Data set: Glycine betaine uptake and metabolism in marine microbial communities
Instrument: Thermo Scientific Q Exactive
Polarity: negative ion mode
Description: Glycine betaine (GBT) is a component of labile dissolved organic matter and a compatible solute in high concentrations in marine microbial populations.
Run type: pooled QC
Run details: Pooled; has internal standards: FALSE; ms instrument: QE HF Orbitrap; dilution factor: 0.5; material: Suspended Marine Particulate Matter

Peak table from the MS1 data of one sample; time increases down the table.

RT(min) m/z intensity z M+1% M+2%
18.19 175.0618 3.0e5 - - -
18.19 93.0082 2.9e5 - - -
18.19 160.0508 2.4e5 - - -
18.19 216.0888 1.7e5 - - -
18.19 172.0621 1.6e5 - - -
18.19 146.0350 1.5e5 - - -
18.21 312.9019 1.2e5 - - -
18.26 248.9222 1.8e5 - - -
18.26 265.9102 1.2e5 - - -
18.26 133.9841 1.2e5 - - -
18.27 150.0664 3.4e5 - - -
18.27 189.0775 2.3e5 - - -
18.27 198.0780 1.5e5 - - -
18.27 190.0728 1.3e5 - - -
18.27 228.9317 1.0e5 - - -
18.27 138.0187 7.7e4 - - -
18.29 227.8251 2.1e5 - - -
18.29 61.9981 2.0e5 - - -
18.30 125.8988 7.5e4 - - -
18.32 272.9246 9.2e4 - - -
18.35 60.9799 1.5e5 - - -
18.37 256.9466 1.1e5 - - -
18.38 84.0079 1.8e5 - - -
18.40 100.0392 1.0e5 - - -
18.45 213.0732 1.4e5 - - -
18.45 61.0097 1.2e5 - - -
18.48 60.8695 5.9e5 - - -
18.48 60.9788 3.2e5 - - -
18.48 61.0269 2.7e5 - - -
18.49 105.9348 1.5e5 - - -
18.51 145.0510 7.0e5 - - -
18.51 66.0085 2.9e5 - - -
18.51 97.0396 1.8e5 - - -
18.51 108.0192 1.8e5 - - -
18.51 256.9110 1.7e5 - - -
18.51 202.0729 1.5e5 - - -
18.51 141.0004 1.3e5 - - -
18.51 161.0460 1.2e5 - - -
18.51 135.9442 1.2e5 - - -
18.51 116.9333 8.9e4 - - -
18.51 96.0080 8.4e4 - - -
18.53 312.9024 1.1e5 - - -
18.53 100.0392 1.1e5 - - -
18.54 166.0536 9.7e4 - - -
18.56 61.0064 1.7e5 - - -
18.57 101.0233 1.2e5 - - -
18.57 101.0345 9.1e4 - - -
18.57 265.9107 9.1e4 - - -
18.59 61.0014 5.2e5 - - -
18.59 60.9566 2.9e5 - - -
18.59 61.9981 2.1e5 - - -
18.60 61.0042 2.6e5 - - -
18.62 76.9687 1.3e5 - - -
18.64 171.0668 6.7e5 - - -
18.64 133.0509 6.6e5 - - -
18.64 175.0619 6.0e5 - - -
18.64 159.0668 5.7e5 - - -
18.64 162.0665 4.8e5 - - -
18.64 186.0779 4.6e5 - - -
18.64 150.0664 4.2e5 - - -
18.64 123.0553 4.2e5 - - -
18.64 147.0667 4.1e5 - - -
18.64 160.0508 3.8e5 - - -
18.64 121.0396 3.6e5 - - -
18.64 189.0776 3.5e5 - - -
18.64 119.0240 3.3e5 - - -
18.64 93.0082 3.1e5 - - -
18.64 144.0558 3.1e5 - - -
18.64 173.0461 2.9e5 - - -
18.64 216.0888 2.5e5 - - -
18.64 184.0621 2.4e5 - - -
18.64 187.0620 2.4e5 - - -
18.64 190.0728 2.2e5 - - -
18.64 149.0459 2.1e5 - - -
18.64 222.9146 1.2e5 - - -
18.68 165.0186 1.3e5 - - -
18.68 272.9246 1.2e5 - - -
18.70 60.8695 6.8e5 - - -
18.70 96.9686 1.8e5 - - -
18.70 560.8756 1.1e5 - - -
18.72 60.9738 1.4e5 - - -
18.72 80.0106 1.1e5 - - -
18.73 156.9423 1.6e5 - - -
18.73 206.9521 9.3e4 - - -
18.76 60.8696 5.1e5 - - -
18.78 256.9467 1.2e5 - - -
18.79 84.0079 1.2e5 - - -
18.81 90.0086 1.8e5 - - -
18.81 89.0232 1.3e5 - - -
18.83 157.0511 3.8e5 - - -
18.83 119.0241 1.5e5 - - -
18.83 133.0397 1.3e5 - - -
18.84 61.0359 2.8e5 - - -
18.84 72.0079 1.5e5 - - -
18.86 112.9981 1.3e5 - - -
18.87 65.9972 2.1e5 - - -
18.87 96.9686 1.4e5 - - -
18.87 102.0549 8.3e4 - - -
18.89 60.8695 6.7e5 - - -
18.89 68.0130 6.7e5 - - -
18.89 136.0506 6.0e5 - - -
18.89 92.0242 5.7e5 - - -
18.89 82.0399 4.1e5 - - -
18.89 66.0085 3.9e5 - - -
18.89 110.0348 3.0e5 - - -
18.89 177.0775 2.2e5 - - -
18.89 99.0188 2.1e5 - - -
18.89 137.0347 2.0e5 - - -
18.89 111.0188 1.6e5 - - -
18.89 113.0345 1.5e5 - - -
18.89 160.0508 1.5e5 - - -
18.90 60.9786 2.2e5 - - -
18.92 256.9110 1.8e5 - - -
18.94 138.0662 2.2e5 - - -
18.94 188.9538 1.3e5 - - -
18.94 178.0615 8.9e4 - - -
18.95 257.9212 1.1e5 - - -
18.95 198.9555 9.6e4 - - -
18.97 61.0266 2.6e5 - - -
18.98 190.9744 1.7e5 - - -
18.98 122.9664 1.0e5 - - -
18.98 245.9139 8.0e4 - - -
19.00 97.0396 2.0e5 - - -
19.02 61.0270 2.7e5 - - -
19.03 60.8695 5.9e5 - - -
19.05 248.9224 2.0e5 - - -
19.06 265.9102 1.8e5 - - -
19.08 72.0079 1.3e5 - - -
19.11 166.0536 1.1e5 - - -
19.13 101.0232 1.2e5 - - -
19.13 322.9190 8.3e4 - - -
19.16 129.0911 1.4e5 - - -
19.16 105.9348 9.3e4 - - -
19.17 135.9442 1.0e5 - - -
19.17 256.9466 9.9e4 - - -
19.20 60.8695 5.7e5 - - -
19.20 190.9743 1.4e5 - - -
19.22 60.9568 2.2e5 - - -
19.22 141.0004 1.0e5 - - -
19.22 239.9496 7.3e4 - - -
19.24 162.9593 1.5e5 - - -
19.25 61.0270 2.9e5 - - -
19.25 61.0096 1.7e5 - - -
19.25 257.9216 9.9e4 - - -
19.25 146.0713 9.9e4 - - -
19.27 227.8206 1.9e5 - - -
19.27 134.9809 1.1e5 - - -
19.27 222.9146 8.7e4 - - -
19.30 80.0105 1.0e5 - - -
19.33 108.0192 3.3e5 - - -
19.33 177.0774 2.7e5 - - -
19.33 189.0775 2.2e5 - - -
19.33 149.0459 1.7e5 - - -
19.33 202.0730 1.5e5 - - -
19.33 105.9348 9.6e4 - - -
19.35 227.8236 2.0e5 - - -
19.35 239.9233 8.1e4 - - -
19.35 142.9621 7.2e4 - - -
19.36 137.0346 1.6e5 - - -
19.41 112.9845 4.3e5 - - -
19.41 96.9686 1.0e5 - - -
19.44 60.9732 1.6e5 - - -
19.46 117.0183 1.9e5 - - -
19.47 61.0359 2.5e5 - - -
19.47 206.9520 1.0e5 - - -
19.50 90.0086 2.7e5 - - -
19.50 129.0910 1.0e5 - - -
19.52 60.8695 6.0e5 - - -
19.52 65.9972 3.1e5 - - -
19.52 166.0614 1.3e5 - - -
19.52 80.9156 8.3e4 - - -
19.54 146.0714 1.2e5 - - -
19.55 134.9809 1.0e5 - - -
19.57 131.0353 5.0e5 - - -
19.57 105.0447 3.8e5 - - -
19.57 120.0556 3.7e5 - - -
19.57 144.0557 1.6e5 - - -
19.57 173.0824 1.3e5 - - -
19.58 92.0242 6.5e5 - - -
19.58 148.0507 5.6e5 - - -
19.58 163.0617 5.2e5 - - -
19.58 122.0349 5.1e5 - - -
19.58 157.0511 3.8e5 - - -
19.58 175.0619 3.3e5 - - -
19.58 147.0667 2.7e5 - - -
19.58 125.0346 2.6e5 - - -
19.58 173.0461 2.2e5 - - -
19.58 161.0460 1.8e5 - - -
19.58 135.9441 1.1e5 - - -
19.58 190.0728 9.8e4 - - -
19.60 112.9981 1.2e5 - - -
19.62 80.0105 1.1e5 - - -
19.62 280.9057 1.1e5 - - -
19.63 60.9742 1.5e5 - - -
19.65 60.9799 5.6e5 - - -
19.65 61.0040 4.9e5 - - -
19.66 89.0232 1.1e5 - - -
19.69 145.0510 7.0e5 - - -
19.69 82.0286 6.3e5 - - -
19.69 134.0350 6.1e5 - - -
19.69 66.0085 4.9e5 - - -
19.69 95.0239 3.9e5 - - -
19.69 108.0192 3.6e5 - - -
19.69 107.0239 3.5e5 - - -
19.69 124.0506 3.1e5 - - -
19.69 125.0346 3.0e5 - - -
19.69 99.0188 3.0e5 - - -
19.69 137.0347 2.7e5 - - -
19.69 149.0459 2.0e5 - - -
19.69 113.0346 1.9e5 - - -
19.69 96.0079 1.9e5 - - -
19.69 202.0729 1.8e5 - - -
19.69 187.0619 1.8e5 - - -
19.69 97.0396 1.7e5 - - -
19.69 111.0188 1.7e5 - - -
19.69 198.0780 1.6e5 - - -
19.69 172.0621 1.6e5 - - -
19.69 339.9044 1.4e5 - - -
19.69 100.0393 1.4e5 - - -
19.69 116.0243 1.3e5 - - -
19.69 173.0824 1.2e5 - - -
19.69 100.0029 9.5e4 - - -
19.71 268.9186 1.4e5 - - -
19.71 105.9348 1.2e5 - - -
19.71 269.4194 1.0e5 - - -
19.73 75.9934 2.8e5 - - -
19.73 89.0133 9.5e4 - - -
19.74 60.9567 2.6e5 - - -
19.74 304.9206 1.9e5 - - -
19.76 265.9104 1.3e5 - - -
19.77 60.8695 4.5e5 - - -
19.77 88.0028 1.6e5 - - -
19.77 257.9213 9.1e4 - - -
19.77 102.0549 7.4e4 - - -
19.80 93.0082 2.0e5 - - -
19.80 84.0079 1.4e5 - - -
19.82 280.9056 1.3e5 - - -
19.84 188.9538 8.9e4 - - -
19.85 162.9593 1.8e5 - - -
19.87 256.9466 1.1e5 - - -
19.88 312.9023 8.8e4 - - -
19.90 189.0776 1.9e5 - - -
19.90 190.0728 1.2e5 - - -
19.92 131.0353 4.8e5 - - -
19.92 171.0668 3.0e5 - - -
19.92 60.9567 3.0e5 - - -
19.92 144.0558 1.7e5 - - -
19.92 160.0508 1.6e5 - - -
19.92 116.0243 1.0e5 - - -
19.92 161.0460 1.0e5 - - -
19.93 122.0349 5.8e5 - - -
19.93 121.0509 4.9e5 - - -
19.93 90.0086 4.4e5 - - -
19.93 138.0663 2.5e5 - - -
19.93 121.0397 2.1e5 - - -
19.93 146.0350 1.2e5 - - -
19.93 206.9521 1.1e5 - - -
19.95 61.0367 1.2e5 - - -
19.97 61.0098 1.3e5 - - -
19.97 188.9538 1.0e5 - - -
20.00 61.0166 7.1e5 - - -
20.00 214.0802 2.0e5 - - -
20.00 72.9919 1.2e5 - - -
20.03 190.9744 1.9e5 - - -
20.03 265.9104 1.4e5 - - -
20.03 117.0181 1.4e5 - - -
20.03 133.9841 1.2e5 - - -
20.03 141.0005 1.1e5 - - -
20.04 61.9984 2.2e5 - - -
20.06 165.0186 1.2e5 - - -
20.06 134.9809 1.1e5 - - -
20.08 68.0130 5.3e5 - - -
20.08 111.0552 2.2e5 - - -
20.08 96.9686 1.8e5 - - -
20.08 213.0731 1.6e5 - - -
20.08 80.0105 1.2e5 - - -
20.09 82.0286 4.1e5 - - -
20.09 61.0358 2.7e5 - - -
20.09 108.0192 2.5e5 - - -
20.09 65.9972 2.4e5 - - -
20.09 198.0780 1.7e5 - - -
20.09 144.0557 1.7e5 - - -
20.09 96.0080 1.2e5 - - -
20.09 113.0345 1.1e5 - - -
20.09 150.0300 1.1e5 - - -
20.09 157.0115 9.9e4 - - -
20.13 136.0506 5.5e5 - - -
20.13 116.9274 4.1e5 - - -
20.13 157.0511 3.1e5 - - -
20.13 147.0667 2.2e5 - - -
20.13 190.0729 1.2e5 - - -
20.14 177.0776 2.0e5 - - -
20.14 322.9187 1.2e5 - - -
20.16 129.0911 1.3e5 - - -
20.16 257.9216 1.2e5 - - -
20.17 280.9058 1.3e5 - - -
20.19 202.0731 1.6e5 - - -
20.19 164.0458 1.6e5 - - -
20.19 146.0350 1.5e5 - - -
20.22 256.9110 1.6e5 - - -
20.22 259.9196 1.1e5 - - -
20.24 149.0460 2.0e5 - - -
20.24 72.0079 1.8e5 - - -
20.24 133.0397 1.6e5 - - -
20.24 135.9441 1.3e5 - - -
20.25 76.9688 1.2e5 - - -
20.25 122.9665 8.0e4 - - -
20.27 131.0353 5.1e5 - - -
20.27 61.0017 4.9e5 - - -
20.27 120.0556 4.0e5 - - -
20.27 119.0240 2.1e5 - - -
20.27 166.0615 1.9e5 - - -
20.27 172.0621 1.7e5 - - -
20.27 227.8192 1.7e5 - - -
20.28 61.0270 2.9e5 - - -
20.28 257.9212 1.4e5 - - -
20.30 61.0367 1.2e5 - - -
20.32 339.9044 1.5e5 - - -
20.33 60.8695 6.0e5 - - -
20.35 140.0456 7.1e4 - - -
20.36 116.9333 7.4e4 - - -
20.39 132.9833 4.0e5 - - -
20.39 156.9423 1.8e5 - - -
20.39 61.0101 1.2e5 - - -
20.41 60.9782 1.8e5 - - -
20.41 146.0714 1.5e5 - - -
20.41 146.0350 1.5e5 - - -
20.41 190.0728 1.2e5 - - -
20.41 173.0460 1.1e5 - - -
20.43 80.0105 1.6e5 - - -
20.43 117.0183 1.5e5 - - -
20.43 105.9348 1.4e5 - - -
20.43 214.0785 1.3e5 - - -
20.44 227.8203 2.1e5 - - -
20.44 89.0232 1.3e5 - - -
20.44 201.0778 1.1e5 - - -
20.44 206.9519 9.3e4 - - -
20.46 141.0005 7.8e4 - - -
20.47 280.9057 1.6e5 - - -
20.47 61.0069 1.5e5 - - -
20.47 165.0186 1.4e5 - - -
20.50 214.0794 1.7e5 - - -
20.50 101.0345 1.1e5 - - -
20.52 172.0621 1.7e5 - - -
20.55 238.9486 2.8e5 - - -
20.62 129.0547 1.2e5 - - -
20.63 134.0350 5.0e5 - - -
20.63 175.0619 4.0e5 - - -
20.63 118.0400 3.9e5 - - -
20.63 110.0348 3.5e5 - - -
20.63 189.0775 3.2e5 - - -
20.63 162.0665 2.8e5 - - -
20.63 65.9972 2.5e5 - - -
20.63 161.0459 2.3e5 - - -
20.63 177.0776 1.8e5 - - -
20.63 152.0457 1.6e5 - - -
20.63 202.0730 1.6e5 - - -
20.63 265.9104 1.6e5 - - -
20.63 201.0777 1.4e5 - - -
20.63 84.0191 1.1e5 - - -
20.63 216.0889 1.1e5 - - -
20.63 134.0714 9.7e4 - - -
20.63 117.0182 9.7e4 - - -
20.65 76.9688 1.4e5 - - -
20.65 206.9520 1.2e5 - - -
20.66 134.9810 1.6e5 - - -
20.66 96.0080 1.3e5 - - -
20.66 123.0189 1.1e5 - - -
20.68 138.0187 1.1e5 - - -
20.69 60.8695 5.9e5 - - -
20.69 61.0272 2.6e5 - - -
20.69 114.9352 1.2e5 - - -
20.69 89.0232 1.1e5 - - -
20.69 129.0911 1.0e5 - - -
20.71 256.9468 1.3e5 - - -
20.71 322.9190 1.1e5 - - -
20.71 141.0005 1.0e5 - - -
20.74 63.9994 1.6e5 - - -
20.76 102.0549 9.5e4 - - -
20.77 227.8225 1.8e5 - - -
20.79 171.1383 1.6e5 - - -
20.79 162.9593 1.2e5 - - -
20.79 123.0189 1.1e5 - - -
20.79 122.9664 7.7e4 - - -
20.80 133.9841 1.1e5 - - -
20.80 96.0080 1.1e5 - - -
20.84 96.9686 1.4e5 - - -
20.84 72.9919 1.1e5 - - -
20.87 177.0775 2.0e5 - - -
20.87 172.0622 1.6e5 - - -
20.87 256.9467 1.4e5 - - -
20.87 119.0240 1.3e5 - - -
20.87 127.0503 1.2e5 - - -
20.90 61.0014 6.6e5 - - -
20.90 188.9538 1.3e5 - - -
20.90 190.0729 1.3e5 - - -
20.90 173.0461 1.2e5 - - -
20.90 272.9244 8.3e4 - - -
20.95 172.9761 3.0e5 - - -
20.96 257.9214 1.5e5 - - -
